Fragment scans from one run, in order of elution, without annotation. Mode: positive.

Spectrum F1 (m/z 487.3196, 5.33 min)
```
133.0952	11
135.0840	9
147.1211	8
161.1308	7
189.1723	8
192.0949	9
237.0756	8
247.1814	8
277.2206	12
299.2587	16
305.1641	11
313.2849	8
383.1461	16
401.1875	15
419.1734	8
432.2765	8
438.1912	9
444.1447	19
446.2845	16
449.1547	13
484.2663	9
487.3193	100
```

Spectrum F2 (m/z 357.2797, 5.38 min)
```
83.0907	6
133.0964	4
135.1166	13
147.1148	12
148.1184	5
149.1351	5
159.1167	7
173.1265	6
175.1487	5
193.1260	5
201.1203	4
201.1613	5
215.1795	12
243.2148	5
247.1746	11
247.9624	4
275.2026	12
289.3568	5
314.2045	7
332.2122	7
339.2729	9
357.2808	100
```

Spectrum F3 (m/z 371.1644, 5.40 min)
```
95.0844	6
119.0851	7
143.0881	7
185.0631	9
215.1839	8
249.1896	8
277.0060	6
287.2700	8
291.1711	10
325.2235	9
328.2071	7
329.2071	5
337.0246	6
346.2165	5
348.0697	7
355.2623	16
371.1630	100
```

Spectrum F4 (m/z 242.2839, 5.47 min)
```
85.1018	11
140.1142	5
142.1567	4
155.9552	4
160.1253	6
201.8633	6
202.0021	6
242.2863	100
```

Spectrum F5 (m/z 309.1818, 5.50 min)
```
155.9751	5
210.9711	8
211.0242	6
220.9031	10
249.2572	8
309.1846	100
```

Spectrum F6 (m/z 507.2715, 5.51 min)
```
133.0856	8
154.9431	8
161.1361	9
173.1342	7
178.9996	7
195.0005	36
200.1386	8
220.1478	8
266.2610	8
313.2727	33
335.2067	10
337.2747	19
338.2834	7
390.1834	8
451.3568	8
455.1453	7
461.7162	8
481.1638	7
487.3244	10
505.2303	7
505.3630	10
507.2741	100
```

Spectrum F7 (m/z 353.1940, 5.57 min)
```
80.0549	6
109.1013	5
131.0867	5
135.0841	6
151.1467	6
175.1469	4
182.0391	6
197.1116	4
225.0659	5
230.1402	6
291.1485	4
293.1744	20
313.1836	8
331.2004	6
335.2780	5
336.2465	6
351.2112	9
353.1964	100
```

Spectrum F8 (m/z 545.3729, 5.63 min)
```
98.0718	8
105.0695	5
149.8701	5
199.1691	100
200.1688	14
225.1364	6
243.2010	8
295.7456	5
313.2675	6
395.8865	11
485.2061	6
509.3860	7
516.3096	5
519.0094	7
525.2411	8
525.3620	15
525.4088	6
526.3660	9
540.3087	5
542.3900	24
543.3937	10
545.3655	74
```

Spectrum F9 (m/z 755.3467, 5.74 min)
```
123.1181	9
135.0761	10
172.1207	11
183.1179	9
253.1938	11
265.1610	10
311.2374	16
319.6955	9
385.1871	9
393.2057	12
441.2675	9
453.2638	11
513.2800	10
515.2620	11
573.3052	12
635.2951	12
636.3070	9
657.3587	10
693.3382	18
695.3293	29
753.3644	90
755.3509	100
```

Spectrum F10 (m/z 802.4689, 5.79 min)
```
121.1005	6
169.1037	5
185.1081	4
313.2693	5
393.1181	4
433.2328	56
434.2335	7
435.2408	7
454.2842	7
476.2798	100
477.1520	4
477.2773	33
478.2838	7
507.2793	4
625.3492	5
669.3633	5
702.7844	4
722.9245	4
757.3377	4
788.5140	4
798.4849	4
799.4019	5
```

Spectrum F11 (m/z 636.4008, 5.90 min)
```
85.0658	7
117.0729	7
133.0878	20
144.0830	6
163.1160	7
169.0378	8
177.1173	7
203.1402	9
218.1177	7
243.1585	8
296.1924	8
443.2312	31
503.2423	7
519.5996	7
577.3891	37
578.4045	8
579.3915	13
628.3817	14
633.0358	8
633.7290	7
634.4589	7
636.4025	100
```

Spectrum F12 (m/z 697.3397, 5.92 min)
```
154.0820	11
177.1135	18
267.1425	14
353.8287	11
455.2865	15
457.2551	30
515.2993	12
517.2853	22
575.3102	14
577.2966	14
579.3514	12
587.6630	11
634.3152	12
635.3240	19
637.3191	25
693.3952	15
694.3073	18
694.3516	19
694.4038	12
695.3041	17
695.3613	87
697.3486	100
```

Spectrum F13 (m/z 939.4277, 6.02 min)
```
113.0594	8
139.0718	9
143.0727	14
170.1256	8
225.1650	11
314.1793	8
387.1144	8
516.3197	10
587.9869	9
599.0965	11
639.3138	9
699.3416	9
759.3702	10
760.3454	10
817.4311	8
879.4114	11
881.4167	9
917.9827	11
922.4667	9
935.4753	10
937.5063	8
939.4187	100
```

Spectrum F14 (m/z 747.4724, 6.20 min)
```
87.0425	9
89.0595	53
121.0646	13
133.0857	56
165.0919	9
166.0900	10
177.1115	27
221.1379	16
227.2014	91
228.2040	13
247.2053	25
265.1646	10
291.2329	31
407.2014	12
451.2254	10
735.9754	8
736.4804	10
738.4668	9
744.4955	34
744.9987	43
745.5054	17
747.4736	100
```

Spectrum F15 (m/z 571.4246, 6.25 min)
```
85.1017	1
89.0591	8
121.0649	1
133.0857	9
165.0907	1
175.0988	1
177.1124	5
199.1261	1
221.1378	2
227.2013	100
228.2041	14
229.2078	1
247.2036	2
265.1643	1
291.2317	2
553.3951	12
554.3938	3
555.3977	1
562.3521	2
562.8534	2
563.3655	1
571.4240	8
```

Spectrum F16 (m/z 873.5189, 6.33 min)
```
103.0382	2
169.1034	2
187.1498	1
257.0983	2
292.2344	1
525.2704	1
576.3844	1
690.3478	1
729.4055	1
751.3647	2
787.3962	1
809.3917	2
810.3900	4
815.5055	4
816.5168	3
869.4296	8
869.5668	5
870.4158	4
870.5688	2
871.4194	4
871.5402	1
873.5188	100
```

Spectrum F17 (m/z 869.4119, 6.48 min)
```
119.0843	15
143.0854	8
146.1052	8
172.1217	10
177.1111	8
188.0997	10
195.1179	13
211.1520	8
307.2389	16
367.2642	10
567.3361	8
569.3055	14
629.3368	12
687.3593	8
689.3549	11
807.3967	11
809.4050	29
811.4065	17
865.5344	8
866.5601	10
867.4435	41
869.4164	100
```

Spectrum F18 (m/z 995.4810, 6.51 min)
```
89.0651	6
157.1086	5
211.1417	6
287.2222	5
320.2340	5
364.2539	8
371.1745	5
494.3369	5
575.3732	7
635.3554	5
636.3804	8
695.3807	18
696.3840	6
805.1502	6
815.4060	12
815.5058	9
875.4518	12
897.6432	6
935.4590	13
938.4839	6
991.5761	6
995.4902	100
```

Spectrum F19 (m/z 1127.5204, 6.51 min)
```
133.0887	4
175.1601	5
176.1171	6
209.1288	4
234.1422	5
566.3601	6
765.4318	5
783.4346	5
885.4365	7
887.4695	5
947.4051	4
947.4666	5
991.5519	4
1007.4663	8
1008.4916	4
1067.5076	14
1102.5044	5
1123.5344	5
1124.5472	6
1125.4717	5
1125.5441	18
1127.5281	100
```

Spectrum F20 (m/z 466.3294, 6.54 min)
```
97.1028	13
121.1021	11
142.0228	6
155.0125	13
183.0511	9
205.1977	13
206.1936	8
285.2180	6
287.2009	6
294.3171	42
295.3186	6
312.3287	12
339.2940	10
346.2455	6
407.2413	15
408.2371	6
423.2891	7
447.2754	7
448.3174	11
463.3044	24
464.3105	13
466.3318	100
```

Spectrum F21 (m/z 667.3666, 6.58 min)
```
80.0544	11
119.0844	12
121.0664	11
199.1547	8
283.1802	11
285.2609	11
427.2758	13
487.3046	14
488.3015	9
547.3464	10
548.3226	11
565.3007	11
587.3784	11
605.3700	9
606.3316	10
607.3527	35
608.3514	20
614.4089	9
664.3848	15
664.4756	20
665.3708	38
667.3732	100
```

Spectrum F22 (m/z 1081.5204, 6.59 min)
```
175.1498	5
194.1661	5
211.1240	4
215.1819	7
243.0189	5
287.1841	6
413.2160	5
602.3555	5
661.3731	8
662.3808	6
721.4039	8
781.4189	6
833.4968	6
841.4340	6
875.4711	5
901.4580	9
902.4598	5
961.4956	5
962.4778	6
1021.4909	10
1023.5151	5
1081.5199	100
```

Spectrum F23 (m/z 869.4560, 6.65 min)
```
117.0874	12
123.1191	11
176.0965	9
206.1599	9
235.1297	8
393.3142	8
629.3759	9
645.4665	10
682.4156	11
689.3867	12
749.4252	14
765.7598	13
808.3882	10
809.4182	29
865.4958	11
865.5874	11
866.2065	9
866.6051	9
867.4271	16
867.4794	13
867.5666	11
869.4515	100
```

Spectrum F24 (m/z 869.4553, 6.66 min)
```
146.1063	8
147.1184	11
161.1347	8
169.0985	10
190.1203	9
225.1693	8
237.1611	9
277.2124	11
629.3596	9
692.4044	9
736.6895	9
747.3793	9
748.4080	13
753.4079	9
801.3643	9
808.4229	8
809.4457	20
811.4059	17
866.5284	13
867.4236	30
867.4590	37
869.4537	100
```

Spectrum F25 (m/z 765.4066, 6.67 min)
```
87.0462	8
89.0592	6
141.0731	6
171.1103	5
199.1528	13
221.1584	6
265.1416	6
283.1746	5
300.2121	6
401.3173	5
525.3365	7
526.3275	7
585.3318	14
586.3408	7
596.8549	6
646.3643	14
705.3662	8
761.5216	10
762.4744	15
763.5004	14
763.7983	5
765.4086	100
```

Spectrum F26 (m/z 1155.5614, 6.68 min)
```
153.0893	8
181.1000	10
293.2288	11
414.3171	9
634.3445	8
735.4218	12
853.4578	9
855.4662	10
915.4703	10
973.5102	12
975.5054	14
976.5108	11
1033.5415	9
1035.5133	34
1036.5115	12
1069.0360	8
1093.5598	14
1095.5546	17
1096.5398	12
1152.5955	11
1153.5763	63
1155.5677	100
```

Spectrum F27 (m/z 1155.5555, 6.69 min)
```
239.1816	6
591.9297	6
615.3785	6
656.7106	7
795.4311	8
855.4340	9
856.4381	6
913.4694	6
915.4807	10
973.5089	14
975.4960	15
976.4867	6
1033.5303	7
1036.5134	11
1037.5254	6
1093.5461	10
1095.5411	20
1096.5297	8
1152.5878	11
1152.6661	8
1153.5906	28
1155.5670	100
```

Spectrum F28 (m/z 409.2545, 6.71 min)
```
109.1034	5
147.1208	5
149.1295	5
151.1444	3
153.1207	4
157.1221	4
178.0918	4
187.1376	4
203.0920	3
207.2082	4
269.1444	4
271.1468	9
273.2198	3
289.2230	10
295.1511	3
313.0166	4
349.2299	11
374.3134	3
383.7357	5
405.2913	5
407.2404	3
409.2588	100
```

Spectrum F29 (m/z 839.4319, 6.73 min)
```
175.1499	4
281.2400	3
419.2862	4
479.3123	10
539.3331	11
540.3365	4
599.3546	10
657.3997	4
659.3729	10
660.3845	7
719.3965	11
720.4075	4
777.4384	6
778.4131	3
779.4247	20
780.4244	6
781.4324	6
782.4863	3
835.4480	7
837.4615	39
837.5479	3
839.4435	100
```

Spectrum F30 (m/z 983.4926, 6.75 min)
```
171.1128	5
187.1465	7
188.1078	4
481.3308	4
503.3119	4
683.3940	6
743.4039	6
803.4166	9
863.4474	4
864.4402	7
865.4504	4
865.4907	4
921.4860	12
922.4830	4
923.4366	5
923.4913	10
924.4810	4
925.4758	6
980.5117	6
980.5740	6
981.5074	29
983.4818	100
```

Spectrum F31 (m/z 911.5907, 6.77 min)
```
89.0631	4
133.1028	4
171.1192	4
175.1446	4
177.1133	5
178.0788	3
181.1236	4
185.1317	3
197.1313	5
237.1742	4
255.2296	7
495.3470	5
550.3351	5
551.3152	4
789.4383	5
850.4254	5
907.6388	8
908.6483	4
909.3378	4
909.4463	34
910.0609	8
911.5968	100
```

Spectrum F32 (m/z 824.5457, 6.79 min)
```
89.0616	3
133.0886	4
135.1081	3
143.0879	3
171.1168	3
177.1116	4
255.2358	4
501.3657	3
595.3362	6
643.3278	3
657.3738	3
707.9165	3
709.3959	4
761.3256	3
763.4420	6
793.0247	3
820.5919	4
821.4326	3
821.5035	4
822.0036	4
822.5086	5
824.5440	100
```

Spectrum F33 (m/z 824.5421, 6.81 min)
```
86.1051	2
89.0578	3
149.1326	2
151.1153	2
256.2362	2
277.2080	3
413.2638	2
465.1911	2
523.3007	2
583.3289	2
595.3310	8
620.5184	2
643.3357	2
643.4063	3
725.4141	2
763.3896	4
765.4309	2
767.7214	2
821.4291	3
821.5253	3
822.4421	3
824.5426	100
```

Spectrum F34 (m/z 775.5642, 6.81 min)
```
83.0125	2
87.0453	2
89.0602	9
95.0862	2
133.0901	2
134.0909	2
171.1042	2
192.1867	2
253.2144	2
255.2321	100
256.2355	20
475.3675	2
537.2674	2
551.3127	3
636.8657	2
646.7288	2
719.4050	2
757.5340	5
758.5493	2
771.5336	2
772.4528	4
775.5643	8
```

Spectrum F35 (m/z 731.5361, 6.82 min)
```
89.0585	4
131.0881	4
133.0872	9
173.1335	4
177.1113	3
187.1492	4
255.2330	100
256.2360	23
371.2939	2
431.3071	3
490.3707	2
491.3530	4
507.2856	4
509.3418	3
551.3459	3
612.3894	3
671.3989	2
672.4018	4
713.5015	6
714.5082	3
728.4056	2
731.5359	21
```

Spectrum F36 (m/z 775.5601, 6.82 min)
```
89.0596	6
103.0416	2
133.0850	8
133.8350	1
134.0903	2
159.1170	1
177.1125	3
221.1423	1
255.2324	100
256.2354	12
399.3520	2
459.3543	1
475.3546	2
478.3416	2
489.8206	1
551.2900	2
564.9451	1
651.3788	1
757.5322	10
758.5413	2
773.4783	2
775.5644	17
```

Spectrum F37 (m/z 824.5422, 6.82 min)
```
133.0848	14
189.0695	9
189.1718	8
223.1563	8
255.2268	12
409.3193	9
463.2740	8
585.3755	9
595.3434	11
623.8713	9
645.3882	9
667.0386	8
689.8895	7
705.4088	9
744.3980	8
764.4315	9
765.4367	7
821.0006	13
821.4857	11
821.5580	8
822.4901	9
824.5477	100
```

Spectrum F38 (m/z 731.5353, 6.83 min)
```
87.0472	2
89.0596	5
109.1015	2
133.0855	6
147.1177	2
177.1137	3
255.2325	100
256.2348	23
257.2382	2
311.2762	2
431.3292	2
491.3423	4
507.2732	3
508.2837	2
611.3812	2
671.3969	3
672.4121	2
713.5023	11
714.5052	4
728.4327	3
729.1233	2
731.5322	24
```

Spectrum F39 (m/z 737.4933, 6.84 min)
```
507.2754	2
735.4862	100
737.4941	11
```

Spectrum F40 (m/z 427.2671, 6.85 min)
```
120.0847	2
299.2596	2
364.2497	2
367.1877	2
425.3059	2
427.2650	100
```

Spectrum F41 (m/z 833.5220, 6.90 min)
```
87.0446	6
119.0844	11
123.1147	4
157.1056	5
173.1286	6
185.1351	5
227.1997	13
241.1947	4
257.1861	4
281.2267	10
599.3519	8
657.4537	5
757.4330	8
777.4443	8
778.4294	5
779.4249	5
829.5272	5
829.5861	5
830.5271	5
831.5146	6
832.0209	5
833.5214	100
```

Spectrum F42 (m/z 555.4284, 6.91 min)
```
89.0596	3
133.0852	1
177.1088	1
221.1396	1
255.2322	100
256.2363	18
257.2385	3
279.2271	2
331.1758	1
493.3172	2
537.4000	17
538.3989	4
553.3378	4
555.4274	6
```

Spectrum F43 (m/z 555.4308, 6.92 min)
```
81.0715	1
87.0429	1
89.0615	1
95.0889	1
121.1001	1
133.0862	2
255.2325	100
256.1913	1
256.2350	13
257.2375	2
311.2869	1
343.2812	1
493.3182	2
537.4038	13
538.4069	4
553.3362	8
555.4263	7
```

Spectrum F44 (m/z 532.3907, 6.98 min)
```
83.0848	8
99.0800	37
111.0423	10
115.0736	19
117.0904	100
118.0992	19
133.0655	11
141.9104	8
175.1332	66
190.1221	11
199.0929	18
199.1279	10
201.7828	9
204.1658	11
233.1780	28
291.2278	13
311.7147	12
351.8332	11
529.3179	13
529.3639	9
530.0601	9
530.3958	9
```

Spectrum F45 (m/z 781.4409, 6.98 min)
```
133.0836	11
187.1307	6
477.2683	6
481.3273	10
499.9754	7
524.4997	13
541.3552	13
542.3592	13
601.3676	14
619.3052	7
660.3984	6
661.4014	15
719.4410	8
721.4146	23
722.4334	11
723.4449	6
777.4434	27
777.9501	6
778.4462	13
778.5335	8
779.4577	48
781.4388	100
```

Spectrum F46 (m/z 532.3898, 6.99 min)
```
89.0590	11
99.0804	8
107.0842	6
117.0907	88
118.0912	6
125.0201	6
146.1146	18
159.1148	6
175.0959	6
175.1317	100
179.1323	6
204.1532	6
212.0920	6
227.1957	6
231.1613	8
233.1765	35
262.1924	13
289.1868	7
291.2174	11
349.2529	11
372.2106	8
375.1942	6
```

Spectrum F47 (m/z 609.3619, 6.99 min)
```
111.1229	7
133.0828	10
133.0989	6
175.0930	5
217.0666	5
221.1438	8
225.0602	5
233.1723	4
321.2399	5
399.7356	5
405.2867	5
413.2570	5
428.6899	4
429.2998	9
430.3023	7
489.3224	17
547.3585	5
549.3365	17
550.3328	6
606.3844	10
607.3832	20
609.3584	100
```

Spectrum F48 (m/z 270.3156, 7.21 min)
```
98.9859	10
149.1311	7
153.0910	8
184.0901	6
216.1828	7
228.2301	19
270.3188	100
```

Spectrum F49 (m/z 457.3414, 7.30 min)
```
87.0454	10
111.0709	6
177.1129	9
177.1621	7
203.1030	5
227.2064	6
232.1359	6
283.2629	5
307.2707	10
327.2725	5
369.3161	4
375.2448	7
452.2379	6
455.3318	8
457.3464	100
```

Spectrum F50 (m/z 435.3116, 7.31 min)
```
98.9839	100
107.0854	9
113.0004	10
116.9964	20
119.0830	9
133.0833	11
137.1342	8
152.1533	8
186.1603	9
222.1374	9
235.2444	8
239.1512	6
267.1720	9
291.2024	8
317.2459	11
330.1740	6
335.1709	7
353.1766	10
368.8651	6
377.2717	27
433.2962	10
435.3108	34
```

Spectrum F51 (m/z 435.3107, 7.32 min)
```
85.1028	5
98.9846	100
100.9893	3
109.1003	5
116.9958	15
149.1334	6
191.1309	5
209.1021	6
227.1059	4
235.2470	15
266.0908	6
285.1747	5
317.2231	4
319.0549	5
357.2360	5
377.2664	18
377.3168	3
378.2706	4
387.3351	4
435.3088	33
```

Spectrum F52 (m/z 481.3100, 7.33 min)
```
85.0989	4
87.0426	11
89.0580	13
98.9828	4
117.0982	6
133.0845	13
143.0588	4
166.0913	10
178.1584	4
181.1626	4
236.1472	4
239.2272	5
277.1634	6
283.2632	42
284.2746	13
285.2661	9
286.2810	7
404.3140	4
425.3040	7
443.2897	5
479.2316	5
481.3057	100
```

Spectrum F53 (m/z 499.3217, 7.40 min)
```
83.0833	5
89.0592	5
95.0846	10
99.1132	5
115.0750	4
124.0810	7
133.0696	6
151.0889	4
163.1382	4
179.1840	6
265.1592	8
282.1532	5
284.2663	5
355.9781	6
377.7649	6
409.8632	6
452.2056	6
458.3484	6
458.3828	6
496.3456	5
497.3338	6
499.3268	100
```

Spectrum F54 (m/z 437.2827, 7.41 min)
```
81.0723	6
83.0812	6
89.0591	6
98.9838	100
116.9944	10
137.1281	5
179.1800	5
235.2431	12
240.1524	6
285.3531	4
294.8791	3
295.2201	4
315.3040	4
317.2415	5
377.2725	23
379.2910	6
417.3242	4
435.2514	5
435.2810	4
435.3083	3
435.3356	4
435.3651	3
```

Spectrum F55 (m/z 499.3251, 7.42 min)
```
87.0412	4
89.0596	5
123.1161	7
144.0713	5
154.1339	4
177.1100	7
179.1790	4
241.1519	4
243.1508	5
261.2517	5
270.2875	4
273.2623	4
307.2568	4
308.2611	5
309.1767	4
317.2836	4
335.3106	7
381.3015	9
436.3011	5
441.3284	9
479.3711	4
499.3255	100
```

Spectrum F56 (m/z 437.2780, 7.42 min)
```
80.9721	5
81.0700	8
85.0996	8
95.0868	12
98.9624	5
98.9836	100
100.8574	4
116.9960	17
155.0094	6
165.1512	4
183.0397	5
194.9911	5
203.1819	6
236.2481	5
267.1818	4
313.2710	5
317.2344	3
323.1929	3
377.2703	14
378.2722	13
419.3340	7
435.3096	14
```

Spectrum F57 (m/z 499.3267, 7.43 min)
```
87.0424	6
89.0573	4
90.0595	5
109.1004	13
117.0885	6
133.0941	13
137.1357	6
141.1001	5
154.0958	8
199.1217	7
221.1795	6
237.1855	5
259.9134	6
263.2317	9
283.2628	6
296.1823	5
321.2741	5
339.2310	4
417.3686	7
420.1812	5
497.3309	10
499.3223	100
```

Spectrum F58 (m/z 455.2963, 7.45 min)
```
201.0701	6
212.9737	5
224.9564	6
285.8091	6
293.1790	8
321.2542	10
356.7632	10
393.7328	7
412.2632	7
453.0425	8
453.3079	21
453.6692	10
455.3018	100
```

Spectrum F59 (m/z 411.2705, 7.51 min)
```
83.0856	9
95.0861	15
147.1216	10
149.0645	6
154.9780	6
343.2178	5
368.9240	8
386.3984	12
406.0230	9
411.2739	100
```

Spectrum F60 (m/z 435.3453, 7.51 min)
```
98.9836	100
116.9967	11
140.0123	4
182.0190	3
199.9877	4
229.0041	4
267.0918	5
267.1216	4
301.1981	5
303.1137	3
319.1546	7
374.7766	3
375.2959	4
377.2759	5
383.6895	8
415.3107	3
416.2497	3
433.2852	5
```

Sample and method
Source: Homo sapiens
Acquired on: maXis
Preparation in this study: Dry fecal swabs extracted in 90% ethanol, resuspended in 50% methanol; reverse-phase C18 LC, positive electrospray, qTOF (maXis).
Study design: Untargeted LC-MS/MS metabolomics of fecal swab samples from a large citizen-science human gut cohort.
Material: feces
Clinical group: unhealthy (not otherwise specified)
Extract: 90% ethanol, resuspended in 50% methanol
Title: AmericanGut3K dataset
